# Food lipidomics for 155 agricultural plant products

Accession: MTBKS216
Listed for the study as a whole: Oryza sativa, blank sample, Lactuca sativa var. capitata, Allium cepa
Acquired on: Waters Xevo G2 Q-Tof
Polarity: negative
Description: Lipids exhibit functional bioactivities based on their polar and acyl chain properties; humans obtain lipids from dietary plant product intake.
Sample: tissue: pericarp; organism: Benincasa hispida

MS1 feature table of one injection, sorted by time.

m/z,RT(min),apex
691.429,5.61,2.9e2
144.880,5.61,2.2e2
1006.730,5.61,1.9e2
955.527,5.62,4.0e2
123.059,5.62,2.4e2
868.641,5.63,5.2e2
695.465,5.63,3.9e2
121.040,5.63,3.8e2
199.809,5.63,2.8e2
830.599,5.63,2.5e2
320.713,5.63,2.0e2
137.035,5.64,2.8e2
950.724,5.64,3.2e2
144.922,5.64,3.2e2
684.619,5.65,4.3e2
951.725,5.65,4.1e2
693.451,5.65,3.0e2
933.610,5.66,2.3e2
691.444,5.66,2.3e2
720.593,5.67,5.2e2
952.543,5.67,1.8e2
795.601,5.67,1.8e2
686.591,5.68,2.8e2
1071.763,5.68,1.7e2
855.626,5.69,6.4e2
670.463,5.69,3.1e2
820.625,5.69,2.8e2
794.606,5.71,5.2e2
810.589,5.71,2.8e2
811.605,5.71,2.4e2
1072.752,5.71,1.9e2
861.469,5.71,1.9e2
101.931,5.73,3.0e2
816.527,5.73,2.5e2
784.576,5.73,2.2e2
134.894,5.74,2.8e2
1001.722,5.74,2.6e2
970.653,5.75,2.2e2
1105.048,5.76,5.1e2
144.882,5.76,4.0e2
142.884,5.76,2.7e2
286.755,5.76,2.0e2
1025.728,5.77,5.0e2
856.616,5.77,4.2e2
542.322,5.77,2.6e2
130.043,5.77,2.1e2
601.312,5.77,1.8e2
134.035,5.77,1.7e2
610.358,5.78,4.0e2
919.719,5.78,2.7e2
199.805,5.78,2.6e2
195.811,5.79,5.1e2
586.265,5.79,4.7e2
469.426,5.79,4.0e2
320.717,5.79,3.8e2
182.833,5.79,3.1e2
895.656,5.79,2.5e2
861.615,5.79,2.5e2
981.706,5.80,4.1e2
859.626,5.80,3.8e2
868.611,5.80,3.7e2
1248.063,5.80,2.6e2
982.726,5.80,2.5e2
1002.739,5.80,2.5e2
148.050,5.80,2.2e2
139.009,5.80,1.8e2
1260.078,5.81,6.3e2
695.465,5.81,5.2e2
134.896,5.81,3.4e2
1028.746,5.81,3.2e2
322.710,5.81,2.9e2
1003.705,5.81,2.7e2
892.612,5.81,2.0e2
130.039,5.81,1.9e2
886.649,5.81,4.5e2
896.656,5.81,3.5e2
910.602,5.81,3.0e2
123.055,5.81,2.3e2
137.034,5.81,1.7e2
697.493,5.84,1.7e2
801.613,5.85,2.7e2
934.612,5.85,2.0e2
874.618,5.87,5.9e2
671.462,5.87,5.2e2
195.813,5.88,3.8e2
844.616,5.89,5.2e2
299.204,5.89,4.8e2
715.610,5.89,3.0e2
859.649,5.89,2.7e2
698.622,5.90,6.1e2
199.806,5.90,4.1e2
767.648,5.90,3.6e2
847.627,5.90,2.8e2
671.467,5.90,6.0e2
696.463,5.90,3.2e2
219.848,5.90,3.0e2
938.516,5.90,2.6e2
953.730,5.90,2.2e2
1030.719,5.91,5.7e2
669.453,5.91,5.2e2
780.614,5.91,3.5e2
1001.735,5.91,3.0e2
953.748,5.91,2.0e2
691.424,5.91,2.4e2
857.643,5.91,5.6e2
137.031,5.91,1.8e2
937.531,5.92,6.2e2
952.745,5.92,4.7e2
1047.697,5.92,3.3e2
672.469,5.92,2.3e2
896.661,5.92,2.3e2
916.691,5.92,2.1e2
748.655,5.92,2.0e2
968.564,5.92,4.6e2
915.708,5.92,2.4e2
855.608,5.93,2.8e2
899.701,5.94,6.0e2
780.598,5.94,5.0e2
695.651,5.94,3.3e2
887.662,5.94,2.8e2
855.619,5.94,2.2e2
671.457,5.96,6.3e2
749.664,5.96,5.4e2
856.613,5.96,5.3e2
144.878,5.96,5.0e2
732.609,5.96,3.8e2
854.629,5.96,2.6e2
162.842,5.96,2.0e2
693.455,5.97,6.3e2
888.661,5.97,5.4e2
902.680,5.97,2.2e2
551.508,5.98,5.0e2
811.608,5.98,3.7e2
127.049,5.98,1.8e2
695.470,6.00,3.7e2
868.597,6.00,3.0e2
136.049,6.00,1.8e2
811.627,6.00,1.8e2
1053.750,6.02,4.4e2
854.613,6.02,2.6e2
101.933,6.02,1.8e2
299.202,6.03,6.2e2
983.734,6.03,5.0e2
897.677,6.03,3.4e2
521.498,6.03,2.3e2
856.603,6.03,4.5e2
672.466,6.03,3.5e2
984.725,6.03,2.6e2
134.036,6.03,2.1e2
894.614,6.04,5.3e2
144.055,6.04,3.2e2
106.039,6.04,2.2e2
137.010,6.04,2.1e2
201.960,6.04,1.7e2
976.567,6.05,1.9e2
320.722,6.05,1.8e2
130.040,6.05,1.8e2
924.600,6.06,5.6e2
890.636,6.06,3.1e2
925.615,6.06,2.9e2
694.455,6.06,2.4e2
160.848,6.07,2.1e2
910.615,6.07,1.7e2
669.447,6.09,4.7e2
764.622,6.09,3.6e2
124.051,6.09,2.3e2
939.539,6.09,1.9e2
219.847,6.11,3.9e2
671.469,6.11,6.6e2
142.882,6.11,2.8e2
123.058,6.11,2.6e2
219.852,6.11,2.2e2
695.453,6.12,6.1e2
842.585,6.12,3.8e2
732.626,6.12,2.2e2
703.635,6.13,2.8e2
195.811,6.14,6.2e2
199.807,6.14,5.5e2
106.042,6.14,3.9e2
704.616,6.14,2.5e2
322.711,6.14,2.4e2
873.669,6.14,2.1e2
673.476,6.14,2.0e2
1067.734,6.14,1.8e2
162.841,6.14,2.1e2
148.053,6.14,1.9e2
902.683,6.14,1.8e2
900.658,6.15,2.9e2
868.598,6.15,2.6e2
825.634,6.15,1.7e2
872.656,6.15,4.2e2
672.478,6.15,2.1e2
938.544,6.16,2.7e2
696.469,6.16,2.6e2
1101.695,6.16,2.5e2
927.522,6.16,3.1e2
136.053,6.16,2.6e2
886.629,6.16,1.9e2
180.839,6.18,5.2e2
130.039,6.18,3.0e2
